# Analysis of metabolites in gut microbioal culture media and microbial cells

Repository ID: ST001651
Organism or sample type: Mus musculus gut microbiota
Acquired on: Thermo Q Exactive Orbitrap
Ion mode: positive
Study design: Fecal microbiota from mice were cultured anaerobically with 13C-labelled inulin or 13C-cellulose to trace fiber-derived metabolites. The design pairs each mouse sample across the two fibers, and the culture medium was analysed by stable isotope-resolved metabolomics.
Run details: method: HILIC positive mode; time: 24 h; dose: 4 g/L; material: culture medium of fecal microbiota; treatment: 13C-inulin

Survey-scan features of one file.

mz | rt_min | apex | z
313.2868 | 2.12 | 2.6e6 | -
297.0822 | 2.12 | 2.5e6 | -
687.5670 | 2.12 | 2.4e6 | -
430.2430 | 2.12 | 2.2e6 | -
399.2499 | 2.12 | 2.1e6 | -
319.1649 | 2.12 | 1.8e6 | -
701.5823 | 2.12 | 1.8e6 | -
365.3310 | 2.12 | 1.8e6 | -
65.9254 | 2.12 | 1.7e6 | -
703.5900 | 2.12 | 1.6e6 | -
331.2840 | 2.12 | 1.6e6 | -
671.5445 | 2.12 | 1.5e6 | -
371.2576 | 2.12 | 1.5e6 | -
690.5768 | 2.12 | 1.4e6 | -
250.1436 | 2.12 | 1.4e6 | -
283.0302 | 2.12 | 1.4e6 | -
384.7716 | 2.12 | 1.3e6 | -
351.3232 | 2.12 | 1.3e6 | -
691.5798 | 2.12 | 1.3e6 | -
149.0449 | 2.12 | 1.2e6 | -
333.2632 | 2.12 | 1.2e6 | -
672.5478 | 2.12 | 1.2e6 | -
369.1956 | 2.12 | 1.2e6 | -
333.3129 | 2.12 | 1.1e6 | -
688.6062 | 2.12 | 1.1e6 | -
312.2834 | 2.12 | 9.8e5 | -
680.5435 | 2.12 | 9.7e5 | -
497.1291 | 2.12 | 9.4e5 | -
670.5410 | 2.12 | 9.0e5 | -
371.2112 | 2.12 | 8.8e5 | -
121.0888 | 2.12 | 8.4e5 | -
698.5730 | 2.12 | 7.8e5 | -
679.5401 | 2.12 | 7.7e5 | -
552.1931 | 2.12 | 7.2e5 | -
760.2183 | 2.12 | 6.6e5 | -
677.5331 | 2.12 | 6.4e5 | -
298.0597 | 2.14 | 6.1e6 | 1
465.1575 | 2.14 | 4.7e6 | -
223.0635 | 2.14 | 4.6e6 | -
366.3344 | 2.14 | 4.2e6 | -
570.5448 | 2.14 | 3.3e6 | 1
225.1889 | 2.14 | 2.4e6 | -
542.5136 | 2.14 | 2.2e6 | -
348.2740 | 2.14 | 2.0e6 | -
207.1783 | 2.14 | 1.9e6 | -
421.3170 | 2.14 | 1.9e6 | -
578.6028 | 2.14 | 1.6e6 | -
318.0228 | 2.14 | 1.6e6 | -
316.0161 | 2.14 | 1.5e6 | -
337.2117 | 2.14 | 1.4e6 | -
443.3515 | 2.14 | 1.4e6 | -
352.3053 | 2.14 | 1.3e6 | -
311.2712 | 2.14 | 1.3e6 | -
576.5961 | 2.14 | 1.3e6 | -
675.5579 | 2.14 | 1.3e6 | 1
449.3478 | 2.14 | 1.2e6 | -
448.1306 | 2.14 | 1.2e6 | -
440.3577 | 2.14 | 1.1e6 | -
189.1273 | 2.14 | 1.0e6 | -
758.2200 | 2.14 | 1.0e6 | -
524.3434 | 2.14 | 1.0e6 | -
399.2267 | 2.14 | 1.0e6 | -
396.3315 | 2.14 | 1.0e6 | -
699.5759 | 2.14 | 1.0e6 | -
590.3005 | 2.14 | 9.5e5 | -
370.2331 | 2.14 | 9.4e5 | -
584.6223 | 2.14 | 9.0e5 | -
500.3785 | 2.14 | 8.9e5 | -
385.2176 | 2.14 | 8.8e5 | -
669.5372 | 2.14 | 8.3e5 | -
594.6252 | 2.14 | 8.2e5 | -
395.1960 | 2.14 | 7.7e5 | -
293.2607 | 2.14 | 7.3e5 | -
438.3783 | 2.14 | 7.2e5 | -
160.1693 | 2.14 | 7.2e5 | -
302.0731 | 2.14 | 7.1e5 | -
309.2570 | 2.14 | 7.0e5 | -
224.0626 | 2.14 | 6.8e5 | -
668.5338 | 2.14 | 6.6e5 | -
337.2370 | 2.14 | 6.5e5 | -
389.3044 | 2.14 | 6.5e5 | -
154.0862 | 2.16 | 5.5e6 | -
433.1851 | 2.16 | 5.3e6 | -
376.2588 | 2.16 | 5.0e6 | 1
247.1075 | 2.16 | 4.6e6 | 1
365.1816 | 2.16 | 2.8e6 | -
397.2118 | 2.16 | 2.5e6 | 1
364.3185 | 2.16 | 2.1e6 | -
236.1279 | 2.16 | 1.7e6 | -
226.1800 | 2.16 | 1.7e6 | -
320.0294 | 2.16 | 1.7e6 | -
582.6161 | 2.16 | 1.6e6 | 1
432.1816 | 2.16 | 1.5e6 | -
126.0915 | 2.16 | 1.5e6 | -
240.1413 | 2.16 | 1.4e6 | -
244.1907 | 2.16 | 1.4e6 | -
442.3370 | 2.16 | 1.2e6 | -
238.1347 | 2.16 | 1.1e6 | -
319.2264 | 2.16 | 1.0e6 | -
272.1273 | 2.16 | 9.9e5 | -
574.5894 | 2.16 | 9.2e5 | -
512.2862 | 2.16 | 8.9e5 | -
324.1913 | 2.16 | 7.9e5 | -
463.3775 | 2.16 | 7.8e5 | -
595.6284 | 2.16 | 7.7e5 | -
575.5930 | 2.16 | 7.5e5 | -
394.3523 | 2.16 | 7.3e5 | -
273.1803 | 2.16 | 7.3e5 | -
467.1527 | 2.16 | 6.3e5 | -
202.1437 | 2.19 | 4.9e6 | -
206.1571 | 2.19 | 4.3e6 | 1
204.1504 | 2.19 | 3.9e6 | -
160.0790 | 2.19 | 2.6e6 | -
427.3564 | 2.19 | 1.9e6 | -
356.2173 | 2.19 | 1.7e6 | -
416.1582 | 2.19 | 1.6e6 | -
205.1537 | 2.19 | 1.4e6 | -
407.2786 | 2.19 | 1.3e6 | -
335.1961 | 2.19 | 1.3e6 | -
577.5994 | 2.19 | 1.2e6 | -
118.0654 | 2.19 | 1.2e6 | -
275.2002 | 2.19 | 8.8e5 | -
302.1600 | 2.19 | 7.3e5 | -
199.1692 | 2.19 | 7.2e5 | -
286.2013 | 2.19 | 6.4e5 | -
288.0574 | 2.21 | 5.2e6 | -
556.5291 | 2.21 | 5.2e6 | 1
267.1224 | 2.21 | 4.4e6 | -
286.0507 | 2.21 | 4.4e6 | 1
284.0440 | 2.21 | 3.8e6 | -
105.0703 | 2.21 | 3.7e6 | -
375.2891 | 2.21 | 3.1e6 | -
243.1827 | 2.21 | 2.8e6 | -
315.1952 | 2.21 | 2.8e6 | -
431.3514 | 2.21 | 2.6e6 | 1
120.0810 | 2.21 | 2.6e6 | -
468.2812 | 2.21 | 1.7e6 | -
309.2267 | 2.21 | 1.7e6 | -
439.2907 | 2.21 | 1.6e6 | -
122.0966 | 2.21 | 1.6e6 | -
182.1175 | 2.21 | 1.5e6 | -
308.2791 | 2.21 | 1.4e6 | -
285.1442 | 2.21 | 1.4e6 | -
291.2527 | 2.21 | 1.4e6 | -
191.1793 | 2.21 | 1.3e6 | -
785.5896 | 2.21 | 1.3e6 | -
269.1745 | 2.21 | 1.2e6 | -
137.0961 | 2.21 | 1.1e6 | -
413.3773 | 2.21 | 1.0e6 | -
384.2950 | 2.21 | 9.9e5 | -
291.1952 | 2.21 | 9.2e5 | -
335.2213 | 2.21 | 9.1e5 | -
417.3360 | 2.21 | 9.1e5 | -
460.2685 | 2.21 | 9.0e5 | -
259.1110 | 2.21 | 8.8e5 | -
333.2056 | 2.21 | 8.8e5 | -
301.1543 | 2.21 | 8.0e5 | -
267.1707 | 2.21 | 7.9e5 | -
332.2215 | 2.21 | 7.6e5 | -
233.1535 | 2.21 | 7.4e5 | -
97.0653 | 2.21 | 7.3e5 | -
467.2775 | 2.21 | 7.2e5 | -
159.1168 | 2.21 | 7.2e5 | -
302.2322 | 2.21 | 6.9e5 | -
491.2310 | 2.21 | 6.9e5 | -
223.0963 | 2.23 | 4.2e6 | -
123.0806 | 2.23 | 3.9e6 | -
445.3672 | 2.23 | 3.7e6 | -
109.1015 | 2.23 | 3.5e6 | -
446.3739 | 2.23 | 3.2e6 | 1
431.2873 | 2.23 | 3.2e6 | -
211.1330 | 2.23 | 3.2e6 | -
310.1183 | 2.23 | 3.0e6 | -
121.0650 | 2.23 | 2.8e6 | -
354.2018 | 2.23 | 2.8e6 | -
279.1589 | 2.23 | 2.7e6 | -
150.0769 | 2.23 | 2.5e6 | -
283.1174 | 2.23 | 2.3e6 | -
231.1123 | 2.23 | 2.3e6 | -
151.0754 | 2.23 | 2.2e6 | -
424.3051 | 2.23 | 2.2e6 | -
152.0706 | 2.23 | 2.0e6 | -
195.1379 | 2.23 | 2.0e6 | -
119.0494 | 2.23 | 1.9e6 | -
319.1903 | 2.23 | 1.9e6 | -
125.0962 | 2.23 | 1.9e6 | -
121.1014 | 2.23 | 1.8e6 | -
209.1535 | 2.23 | 1.8e6 | -
123.1170 | 2.23 | 1.8e6 | -
247.2266 | 2.23 | 1.8e6 | -
403.1745 | 2.23 | 1.8e6 | -
455.3267 | 2.23 | 1.6e6 | -
304.0072 | 2.23 | 1.6e6 | -
177.0909 | 2.23 | 1.5e6 | -
237.1847 | 2.23 | 1.5e6 | -
271.1649 | 2.23 | 1.5e6 | -
425.2390 | 2.23 | 1.5e6 | -
251.1639 | 2.23 | 1.4e6 | -
213.1484 | 2.23 | 1.4e6 | -
259.1646 | 2.23 | 1.4e6 | -
